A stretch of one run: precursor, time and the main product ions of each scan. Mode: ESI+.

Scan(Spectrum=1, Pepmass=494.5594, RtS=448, mz_array=[98.9796, 116.9928, 157.0972, 168.0410, 170.0393, 212.2436, 297.2021, 360.2090, 377.2260, 378.8160, 419.2238, 435.3639, 440.0635, 465.3868, 481.3438, 492.5512, 494.5644], intensity_array=[3, 3, 3, 3, 4, 3, 4, 4, 2, 3, 2, 3, 3, 4, 4, 6, 100])

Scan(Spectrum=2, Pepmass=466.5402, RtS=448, mz_array=[127.1470, 177.1195, 184.8863, 212.2344, 226.1562, 238.9961, 269.2109, 283.2686, 317.1971, 347.2265, 367.7996, 383.8362, 411.1986, 426.2293, 450.3121, 464.2705, 466.5342], intensity_array=[4, 7, 5, 3, 5, 5, 4, 3, 6, 5, 5, 7, 4, 4, 6, 4, 100])

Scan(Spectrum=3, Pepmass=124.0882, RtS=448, mz_array=[83.0614, 84.0467, 124.0875], intensity_array=[7, 2, 100])

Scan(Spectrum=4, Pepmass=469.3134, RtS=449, mz_array=[167.0620, 171.0363, 187.0348, 300.9297, 363.7578, 408.4211, 421.3428, 449.3555, 450.7332, 466.5310, 467.1875, 467.3705, 467.5341, 469.3138], intensity_array=[12, 8, 7, 8, 6, 6, 7, 7, 7, 100, 7, 12, 54, 18])

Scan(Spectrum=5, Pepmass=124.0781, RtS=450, mz_array=[81.0446, 82.0651, 83.0614, 107.0630], intensity_array=[37, 23, 100, 26])

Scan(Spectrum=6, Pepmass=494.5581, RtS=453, mz_array=[98.9843, 100.9925, 147.0677, 157.1217, 189.0233, 283.2548, 336.1828, 342.2013, 370.8012, 380.9381, 384.4317, 403.8208, 412.8468, 430.9955, 452.0590, 481.2970, 492.5386, 494.5646], intensity_array=[9, 5, 4, 6, 6, 8, 4, 4, 5, 3, 4, 4, 3, 4, 4, 3, 10, 100])

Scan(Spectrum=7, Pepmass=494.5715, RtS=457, mz_array=[99.0837, 107.9685, 117.0899, 212.9711, 233.1735, 242.2829, 270.3136, 271.3022, 312.3268, 331.1568, 353.2656, 362.4221, 389.8679, 400.7646, 409.9249, 433.2908, 492.2871, 494.5693], intensity_array=[4, 3, 10, 3, 6, 3, 4, 3, 3, 3, 3, 6, 4, 4, 3, 3, 3, 100])

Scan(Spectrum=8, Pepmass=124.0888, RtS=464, mz_array=[84.0433, 84.0545, 124.0861], intensity_array=[1, 1, 100])

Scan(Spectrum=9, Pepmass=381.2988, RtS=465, mz_array=[133.0891, 137.1304, 239.0332, 328.3632, 334.8605, 338.2727, 338.3355, 376.6700, 381.2957], intensity_array=[12, 7, 8, 6, 9, 7, 30, 8, 100])

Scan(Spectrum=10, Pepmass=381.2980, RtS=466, mz_array=[133.0864, 205.1970, 240.8858, 263.0521, 321.1588, 335.1880, 338.3388, 357.8146, 377.8898, 379.1200, 379.2504, 379.3398, 381.2929], intensity_array=[10, 10, 13, 7, 8, 7, 6, 11, 14, 12, 7, 12, 100])

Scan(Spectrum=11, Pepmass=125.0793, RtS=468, mz_array=[83.0610, 84.0535], intensity_array=[100, 49])

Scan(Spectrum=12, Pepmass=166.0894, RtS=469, mz_array=[83.0599, 124.0860], intensity_array=[26, 100])

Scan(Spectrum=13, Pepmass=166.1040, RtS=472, mz_array=[84.0482, 123.1149, 124.0873, 125.0709, 125.0850, 127.0889, 142.9651, 148.0860], intensity_array=[13, 15, 100, 10, 9, 12, 7, 16])

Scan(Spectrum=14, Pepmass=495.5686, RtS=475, mz_array=[98.9844, 101.0893, 119.0836, 133.0822, 135.1153, 243.3000, 268.1719, 270.3183, 289.1412, 321.9673, 331.0392, 377.2043, 416.2906, 453.3323, 461.3048, 492.4550, 492.7471, 495.5656], intensity_array=[11, 5, 13, 7, 5, 10, 8, 6, 8, 5, 8, 5, 6, 8, 9, 6, 6, 100])

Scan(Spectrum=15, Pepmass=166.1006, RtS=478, mz_array=[83.0618, 120.0757, 124.0854, 125.0726, 148.0910, 166.0980], intensity_array=[6, 5, 57, 9, 6, 100])

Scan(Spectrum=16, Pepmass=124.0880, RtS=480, mz_array=[83.0623, 84.0588, 124.0866], intensity_array=[4, 2, 100])

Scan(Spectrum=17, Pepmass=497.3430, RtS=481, mz_array=[82.0610, 95.0117, 162.0159, 242.2829, 381.0351, 431.1858, 453.3473, 494.5003, 494.5680, 495.2859, 495.5674, 497.3488], intensity_array=[5, 4, 5, 5, 4, 5, 4, 4, 100, 5, 69, 23])

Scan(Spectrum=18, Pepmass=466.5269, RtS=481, mz_array=[89.0583, 205.1077, 227.2001, 242.2793, 270.3127, 323.2686, 333.2756, 384.7473, 405.2403, 445.2382, 451.3267, 464.1031], intensity_array=[83, 93, 69, 59, 83, 83, 62, 86, 100, 76, 69, 59])

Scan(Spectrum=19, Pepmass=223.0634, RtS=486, mz_array=[123.1132, 133.9641, 135.0427, 154.9890, 155.9742, 156.9781, 167.0356, 169.0377, 193.9837, 198.9582, 200.9727, 205.1859, 207.0289, 208.0330, 209.0092, 223.0619], intensity_array=[21, 16, 44, 16, 16, 47, 19, 23, 13, 14, 50, 16, 10, 12, 31, 100])

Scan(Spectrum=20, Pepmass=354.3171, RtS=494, mz_array=[75.0278, 76.9932, 83.0870, 87.0597, 95.0146, 97.0985, 117.0533, 117.0713, 147.0846, 156.1351, 183.1519, 313.2885, 331.3009, 332.0653, 332.3055, 333.3077, 349.3142, 354.3213], intensity_array=[9, 7, 7, 5, 15, 6, 5, 13, 8, 9, 12, 7, 100, 6, 21, 9, 6, 37])

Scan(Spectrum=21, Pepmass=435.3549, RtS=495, mz_array=[98.9839, 116.9947, 267.1759, 433.2979], intensity_array=[100, 20, 5, 4])

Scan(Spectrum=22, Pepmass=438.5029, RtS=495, mz_array=[89.0637, 98.9626, 98.9838, 100.8836, 100.9710, 100.9921, 123.1182, 153.0570, 182.1516, 184.2048, 242.2830, 269.1793, 311.3176, 319.1902, 319.2357, 438.5028], intensity_array=[2, 4, 48, 2, 3, 4, 4, 4, 3, 4, 6, 4, 3, 4, 2, 100])

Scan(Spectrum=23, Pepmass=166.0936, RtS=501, mz_array=[84.0442, 123.0015, 124.0867, 125.0704, 142.9694, 148.0879, 166.0972], intensity_array=[17, 7, 76, 10, 9, 9, 100])

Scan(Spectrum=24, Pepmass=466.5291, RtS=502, mz_array=[223.0532, 225.0434, 242.2821, 271.1042, 284.8189, 299.0818, 301.0529, 333.9936, 357.0311, 365.1382, 379.8755, 385.2842, 415.3391, 463.4805, 464.5086, 466.5325], intensity_array=[1, 1, 3, 1, 1, 1, 1, 1, 1, 1, 2, 1, 2, 1, 2, 100])

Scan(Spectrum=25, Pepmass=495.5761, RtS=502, mz_array=[83.0858, 98.9847, 120.0807, 221.1544, 227.9727, 243.2845, 259.7549, 271.1906, 273.2223, 324.1942, 375.8631, 436.3649, 492.5544, 493.2659, 493.5520], intensity_array=[43, 100, 29, 25, 40, 27, 27, 27, 59, 27, 33, 35, 41, 30, 70])

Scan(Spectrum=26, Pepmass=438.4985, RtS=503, mz_array=[93.0687, 98.9823, 99.9894, 113.1340, 123.1160, 177.1593, 199.1736, 203.1301, 210.1478, 214.2551, 242.2857, 243.2867, 293.2234, 335.1877, 354.7994, 436.4120, 438.5021], intensity_array=[3, 36, 3, 2, 2, 3, 4, 2, 3, 3, 3, 2, 2, 2, 2, 2, 100])

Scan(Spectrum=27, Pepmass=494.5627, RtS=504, mz_array=[85.1014, 98.9822, 175.1463, 213.0739, 255.2216, 262.8316, 268.1688, 270.2303, 299.8121, 311.2003, 354.2578, 400.3090, 402.1376, 449.3578, 477.3974, 481.5118, 492.5477, 494.5659], intensity_array=[2, 3, 1, 2, 1, 1, 2, 1, 2, 1, 1, 2, 2, 2, 1, 1, 10, 100])

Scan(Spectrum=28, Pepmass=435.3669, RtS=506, mz_array=[98.9841, 116.9931, 267.1679], intensity_array=[100, 14, 5])

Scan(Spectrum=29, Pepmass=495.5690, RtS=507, mz_array=[83.0867, 85.0999, 98.9841, 145.0868, 175.1538, 183.0262, 242.2842, 255.2311, 270.3199, 271.3255, 340.1240, 453.2930, 473.3925, 489.3703, 492.5516, 493.2232, 493.5025, 495.5666], intensity_array=[4, 3, 17, 4, 6, 4, 5, 3, 3, 6, 4, 4, 3, 3, 8, 4, 5, 100])

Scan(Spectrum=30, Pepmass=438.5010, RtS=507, mz_array=[98.9838, 99.9880, 100.9875, 114.1373, 123.1273, 199.0917, 217.1425, 263.8785, 267.1708, 375.3700, 403.3201, 438.5008], intensity_array=[53, 3, 2, 2, 3, 2, 2, 2, 2, 3, 2, 100])

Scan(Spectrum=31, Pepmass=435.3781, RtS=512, mz_array=[98.9841, 116.9953, 267.1659], intensity_array=[100, 13, 5])

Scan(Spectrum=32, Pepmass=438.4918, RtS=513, mz_array=[87.0434, 89.0583, 96.0887, 98.9849, 113.1277, 145.0873, 169.0287, 186.2160, 205.1170, 237.2229, 242.2822, 266.1119, 267.1753, 268.1728, 337.2916, 376.3692, 402.2409, 423.3923], intensity_array=[7, 6, 3, 100, 7, 4, 3, 5, 4, 4, 7, 4, 3, 4, 4, 4, 3, 3])

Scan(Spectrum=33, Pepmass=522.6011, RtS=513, mz_array=[134.0678, 135.0658, 150.1356, 153.1289, 168.9117, 177.0458, 190.9036, 223.0528, 235.0528, 254.1415, 269.8074, 270.3103, 299.0592, 363.3041, 461.2485, 507.4087, 520.5754, 522.5984], intensity_array=[3, 3, 3, 5, 3, 3, 4, 3, 2, 4, 2, 6, 4, 3, 3, 3, 4, 100])

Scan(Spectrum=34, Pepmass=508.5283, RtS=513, mz_array=[117.0930, 195.8349, 227.1977, 256.2594, 257.2676, 271.2770, 284.8192, 285.3029, 298.2959, 317.3221, 326.3338, 327.1978, 333.1323, 355.1847, 465.3905, 493.5782, 504.1394, 506.5650], intensity_array=[37, 46, 37, 100, 77, 40, 35, 40, 40, 42, 32, 40, 48, 43, 32, 34, 42, 34])

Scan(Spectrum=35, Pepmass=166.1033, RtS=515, mz_array=[124.0840, 125.0879, 138.0656], intensity_array=[100, 9, 9])

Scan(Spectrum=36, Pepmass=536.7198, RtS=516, mz_array=[87.0441, 117.0907, 131.0728, 175.1296, 198.9070, 225.0413, 236.1647, 253.1757, 282.2782, 282.7567, 283.2868, 284.2876, 299.3041, 311.3003, 371.0928, 379.1718, 475.2854, 534.6074], intensity_array=[14, 70, 11, 30, 15, 13, 17, 12, 100, 11, 26, 12, 29, 11, 12, 12, 16, 14])

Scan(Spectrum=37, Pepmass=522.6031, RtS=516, mz_array=[81.0324, 83.0850, 158.0211, 181.9480, 197.1938, 220.9426, 240.8882, 270.3165, 282.8141, 290.8269, 309.8408, 353.1841, 493.8375, 512.2084, 518.9649, 519.5696, 520.5777, 522.5997], intensity_array=[4, 3, 4, 3, 3, 3, 3, 10, 4, 3, 4, 5, 3, 4, 3, 3, 14, 100])

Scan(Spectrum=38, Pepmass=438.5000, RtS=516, mz_array=[86.1027, 98.9829, 293.2316, 303.0662, 434.9568, 438.5027], intensity_array=[2, 48, 2, 2, 2, 100])

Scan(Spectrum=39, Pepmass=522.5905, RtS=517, mz_array=[98.9867, 99.0836, 109.1022, 169.1944, 208.9212, 210.0581, 284.2561, 309.3384, 312.2856, 327.1989, 331.2036, 334.9183, 348.1822, 447.0740, 468.8766, 510.8238, 520.5811, 522.5951], intensity_array=[3, 3, 3, 3, 3, 3, 3, 4, 2, 3, 3, 3, 4, 2, 3, 3, 6, 100])

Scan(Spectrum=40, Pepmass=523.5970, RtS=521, mz_array=[85.0961, 107.0461, 119.0831, 185.1519, 185.1826, 190.9020, 191.9120, 208.9065, 211.0431, 270.3065, 271.3249, 311.2963, 319.8367, 366.7095, 493.1245, 520.5869, 521.5751, 523.6025], intensity_array=[5, 8, 6, 7, 6, 12, 7, 11, 6, 5, 7, 6, 6, 5, 8, 19, 12, 100])

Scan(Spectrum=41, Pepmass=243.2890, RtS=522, mz_array=[85.1029, 142.9807, 202.0982, 243.2855], intensity_array=[65, 15, 11, 100])

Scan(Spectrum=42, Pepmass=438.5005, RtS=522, mz_array=[87.0451, 98.9840, 100.9860, 116.9942, 168.1629, 239.1568, 240.8860, 268.1770, 284.2661, 433.1401, 433.7692, 435.1931, 436.0591, 438.5023], intensity_array=[1, 47, 3, 4, 2, 2, 1, 1, 2, 2, 2, 1, 2, 100])

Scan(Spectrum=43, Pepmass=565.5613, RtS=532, mz_array=[101.0975, 133.0914, 157.1272, 186.1208, 281.2912, 282.2791, 283.2770, 284.2876, 299.3073, 300.3039, 309.3180, 310.3073, 311.3095, 445.2813, 487.8398, 562.3281, 563.3705, 565.5682], intensity_array=[10, 10, 18, 9, 15, 77, 37, 12, 34, 12, 15, 100, 13, 11, 9, 13, 15, 91])

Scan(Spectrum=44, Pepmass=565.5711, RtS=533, mz_array=[117.0878, 175.1238, 211.1462, 233.1697, 281.2960, 282.2778, 283.2793, 299.3065, 300.2899, 309.3246, 310.3107, 311.3175, 327.3351, 467.3160, 537.8827, 562.3316, 563.3714, 565.5698], intensity_array=[8, 11, 6, 7, 17, 100, 12, 31, 7, 11, 85, 21, 11, 8, 6, 19, 30, 69])

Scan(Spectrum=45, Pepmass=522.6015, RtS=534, mz_array=[127.9694, 158.1266, 185.0287, 188.9108, 190.9009, 208.9164, 266.9949, 269.2646, 270.3137, 310.3049, 384.1764, 387.2492, 437.4339, 477.8195, 519.5493, 520.3524, 520.5806, 522.5967], intensity_array=[3, 3, 3, 4, 11, 3, 3, 3, 4, 2, 2, 2, 3, 3, 2, 4, 8, 100])

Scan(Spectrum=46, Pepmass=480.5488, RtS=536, mz_array=[153.0002, 162.9073, 169.0428, 184.0644, 191.0199, 242.2763, 244.1738, 256.3006, 282.2856, 366.1724, 403.1959, 422.1915, 480.5478], intensity_array=[8, 6, 8, 6, 8, 4, 5, 8, 4, 7, 4, 4, 100])

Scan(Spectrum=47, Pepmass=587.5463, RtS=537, mz_array=[137.1087, 160.0742, 175.1277, 244.1619, 267.9407, 299.1665, 311.2845, 318.0916, 344.9010, 383.9246, 452.3266, 466.5361, 474.3005, 495.3266, 549.9818, 584.5635, 585.4703, 587.5442], intensity_array=[8, 7, 12, 9, 11, 8, 10, 8, 9, 13, 7, 9, 8, 9, 7, 8, 12, 100])

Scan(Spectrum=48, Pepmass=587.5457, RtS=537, mz_array=[115.0748, 117.0908, 175.1332, 185.1911, 241.0332, 244.1602, 247.8237, 267.1741, 270.1727, 409.2927, 464.0507, 531.2378, 553.5021, 558.0266, 584.5532, 585.4510, 585.5651, 587.5525], intensity_array=[4, 4, 9, 4, 5, 4, 5, 6, 6, 5, 6, 7, 6, 15, 7, 10, 5, 100])

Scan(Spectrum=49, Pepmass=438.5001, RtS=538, mz_array=[87.0432, 88.0488, 89.0572, 98.9838, 116.9986, 136.1286, 156.1352, 238.9057, 242.2878, 245.1976, 269.1010, 284.0745, 295.0985, 381.3196, 393.2804, 394.1928, 438.5023], intensity_array=[3, 2, 1, 34, 1, 2, 1, 1, 2, 2, 1, 1, 1, 1, 2, 1, 100])

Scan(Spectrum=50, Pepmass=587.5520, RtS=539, mz_array=[81.0296, 90.9808, 92.0093, 100.0856, 117.0884, 152.0053, 157.1198, 160.1086, 166.9549, 189.9619, 196.0994, 241.9448, 311.2903, 312.3070, 351.1947, 558.0327, 586.0477, 587.5547], intensity_array=[7, 5, 7, 5, 11, 5, 6, 5, 4, 4, 4, 5, 7, 5, 6, 5, 23, 100])

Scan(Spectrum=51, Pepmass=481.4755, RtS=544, mz_array=[149.0411, 155.1484, 168.0730, 226.2152, 227.2177, 241.1465, 243.1887, 243.2144, 278.1471, 281.2937, 282.2524, 282.2810, 283.2794, 299.3059, 315.0995, 382.2187, 479.3229, 481.4758], intensity_array=[12, 16, 10, 52, 27, 11, 10, 10, 11, 20, 15, 100, 16, 22, 11, 12, 14, 71])

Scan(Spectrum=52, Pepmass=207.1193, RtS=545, mz_array=[84.0441, 123.0783, 124.0815, 147.0823, 148.0694, 148.0865, 149.0658, 150.0658, 165.1116, 166.0970, 179.1822, 207.1213], intensity_array=[5, 6, 10, 8, 13, 14, 6, 8, 96, 9, 6, 100])

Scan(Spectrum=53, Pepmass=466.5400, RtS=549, mz_array=[100.1111, 179.9741, 203.0175, 227.2329, 233.0249, 240.1823, 284.8135, 299.0806, 301.2225, 311.2460, 416.3714, 454.3890, 462.0652, 463.2503, 464.3020, 464.5114, 464.7122, 466.5353], intensity_array=[2, 1, 2, 1, 1, 1, 1, 3, 2, 2, 1, 1, 1, 1, 1, 1, 1, 100])

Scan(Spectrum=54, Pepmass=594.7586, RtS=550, mz_array=[81.0311, 117.0901, 175.1321, 186.1190, 215.1320, 233.1741, 244.1618, 273.1944, 284.8014, 309.3268, 310.3112, 311.2932, 311.3264, 320.2344, 327.3404, 349.2623, 384.7342, 592.4195], intensity_array=[27, 100, 57, 19, 12, 39, 16, 15, 10, 15, 39, 20, 12, 16, 12, 14, 11, 14])

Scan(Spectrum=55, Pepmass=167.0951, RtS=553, mz_array=[84.0443, 124.0865, 125.0892, 148.0878, 149.0727, 150.0659, 151.0110], intensity_array=[8, 100, 19, 3, 3, 4, 5])

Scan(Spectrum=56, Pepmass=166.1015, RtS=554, mz_array=[83.0645, 84.0425, 85.0462, 124.0607, 124.0871, 125.0815, 126.0959, 147.0898], intensity_array=[8, 4, 5, 4, 100, 7, 5, 4])

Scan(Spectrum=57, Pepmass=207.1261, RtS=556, mz_array=[83.0596, 112.0626, 125.0742, 148.0852, 149.0713, 150.0638, 165.1109, 166.0979, 189.0751, 191.0882, 205.1251, 207.1236], intensity_array=[16, 5, 7, 46, 9, 9, 95, 14, 10, 6, 12, 100])

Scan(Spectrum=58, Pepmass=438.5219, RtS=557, mz_array=[87.0417, 98.9848, 100.9847, 107.0073, 116.9949, 187.2257, 191.9000, 214.2355, 216.9176, 268.1752, 272.9767, 306.1779, 308.0777, 309.1425, 319.1847, 377.3303, 391.3373, 409.8985], intensity_array=[16, 100, 19, 13, 22, 13, 23, 13, 27, 14, 13, 18, 18, 16, 13, 19, 22, 16])

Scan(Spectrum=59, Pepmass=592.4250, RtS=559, mz_array=[87.0443, 108.0873, 117.0918, 175.1222, 186.1242, 221.1609, 273.6954, 309.3246, 310.3112, 311.2920, 311.3130, 576.5776, 589.3577, 589.4350, 590.2936, 590.3542, 590.4245, 592.4263], intensity_array=[22, 11, 18, 12, 22, 11, 12, 19, 12, 15, 19, 27, 14, 12, 11, 10, 10, 100])

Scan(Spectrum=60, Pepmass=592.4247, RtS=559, mz_array=[95.0843, 192.0755, 255.9588, 259.1432, 264.2643, 291.2153, 309.3268, 310.3092, 326.1501, 327.3389, 409.2707, 431.2952, 589.3718, 589.5121, 589.5621, 589.7240, 590.4103, 592.4238], intensity_array=[9, 9, 8, 11, 15, 10, 10, 38, 9, 21, 11, 11, 31, 12, 26, 10, 15, 100])

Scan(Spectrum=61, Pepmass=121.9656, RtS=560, mz_array=[121.0835, 121.9659, 122.0499, 122.0726, 122.0960], intensity_array=[11, 100, 9, 19, 28])

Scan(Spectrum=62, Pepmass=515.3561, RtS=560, mz_array=[90.9740, 95.0855, 113.0024, 150.0538, 188.9052, 208.9113, 234.0100, 252.2662, 255.1725, 283.2675, 307.1076, 319.1813, 361.8068, 414.9499, 436.9776, 469.3345, 512.5022, 515.3503], intensity_array=[9, 6, 6, 9, 8, 6, 7, 5, 7, 7, 7, 7, 6, 6, 6, 6, 9, 100])

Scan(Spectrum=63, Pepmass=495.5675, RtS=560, mz_array=[87.0434, 98.9864, 125.0816, 168.0358, 171.0186, 187.0290, 242.2828, 258.8846, 284.8105, 311.1701, 357.1377, 370.2873, 432.2221, 437.2140, 438.2005, 487.4012, 493.5444, 495.5697], intensity_array=[3, 3, 2, 3, 3, 3, 4, 3, 2, 3, 3, 4, 3, 3, 3, 2, 4, 100])

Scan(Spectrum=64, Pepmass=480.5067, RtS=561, mz_array=[87.0462, 90.0623, 104.0083, 151.0706, 190.8896, 199.1709, 228.2309, 256.2613, 282.2719, 283.0236, 315.1547, 358.1357, 421.2589, 437.3472, 453.3703, 465.3756, 478.4800, 478.5178], intensity_array=[100, 48, 33, 29, 30, 27, 63, 37, 27, 40, 38, 22, 26, 31, 26, 25, 27, 22])

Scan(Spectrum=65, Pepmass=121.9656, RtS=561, mz_array=[82.0657, 103.9554, 105.0448, 121.9654], intensity_array=[5, 4, 6, 100])

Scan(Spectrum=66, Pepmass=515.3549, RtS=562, mz_array=[175.1307, 181.1595, 190.8963, 262.9203, 305.2413, 322.1614, 351.2130, 373.9887, 377.9005, 469.3240, 476.3497, 500.2162, 512.3504, 512.4984, 513.3376, 513.5102, 515.3521], intensity_array=[8, 13, 28, 9, 5, 12, 7, 6, 5, 6, 5, 11, 6, 12, 6, 11, 100])

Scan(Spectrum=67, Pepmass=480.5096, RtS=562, mz_array=[98.9830, 142.0946, 161.0196, 163.0937, 168.0336, 227.1970, 256.2602, 263.0914, 271.2635, 283.1711, 283.8098, 294.1205, 419.2468, 445.1944, 465.3807, 477.1872, 478.2989, 478.5389], intensity_array=[41, 55, 48, 50, 43, 50, 100, 40, 52, 43, 59, 45, 48, 60, 76, 45, 50, 50])

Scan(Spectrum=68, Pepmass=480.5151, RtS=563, mz_array=[82.9460, 129.0565, 148.0454, 168.0239, 169.0347, 226.2210, 248.9730, 283.2553, 291.1095, 310.9940, 311.1344, 334.9796, 406.4035, 451.9723, 458.7993, 478.3411, 478.4325, 480.5166], intensity_array=[3, 6, 4, 5, 4, 7, 6, 4, 5, 6, 7, 3, 4, 4, 4, 3, 6, 100])

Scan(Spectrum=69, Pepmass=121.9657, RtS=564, mz_array=[96.2745, 121.9651], intensity_array=[9, 100])

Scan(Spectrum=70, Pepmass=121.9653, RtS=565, mz_array=[82.0651, 90.9458, 121.9662], intensity_array=[5, 4, 100])

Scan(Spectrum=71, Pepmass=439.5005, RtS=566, mz_array=[87.0453, 165.0929, 200.2380, 240.1509, 308.8440, 370.3665, 377.1941, 379.2075, 380.2045, 409.2096, 424.3156, 436.4930, 436.8854, 437.1254, 437.1939, 437.2455, 437.3164, 439.5040], intensity_array=[5, 4, 4, 4, 5, 8, 4, 7, 4, 5, 5, 3, 5, 3, 31, 10, 4, 100])

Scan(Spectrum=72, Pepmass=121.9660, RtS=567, mz_array=[82.0253, 121.9654], intensity_array=[4, 100])

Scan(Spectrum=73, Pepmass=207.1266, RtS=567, mz_array=[82.9460, 84.0616, 121.0753, 124.0848, 125.0701, 125.0875, 148.0867, 150.0637, 162.0462, 164.1133, 165.1127, 166.0959, 207.1227], intensity_array=[6, 4, 4, 12, 4, 4, 12, 4, 4, 6, 57, 13, 100])

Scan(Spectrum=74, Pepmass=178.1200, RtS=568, mz_array=[119.0493, 123.0546, 124.0932, 133.0748, 136.0864, 138.0858, 178.1217], intensity_array=[6, 8, 8, 13, 17, 6, 100])

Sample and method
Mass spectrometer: maXis
Study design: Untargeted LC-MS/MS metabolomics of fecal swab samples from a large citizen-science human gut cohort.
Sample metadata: run type: blank
Title: AmericanGut3K dataset
Accession: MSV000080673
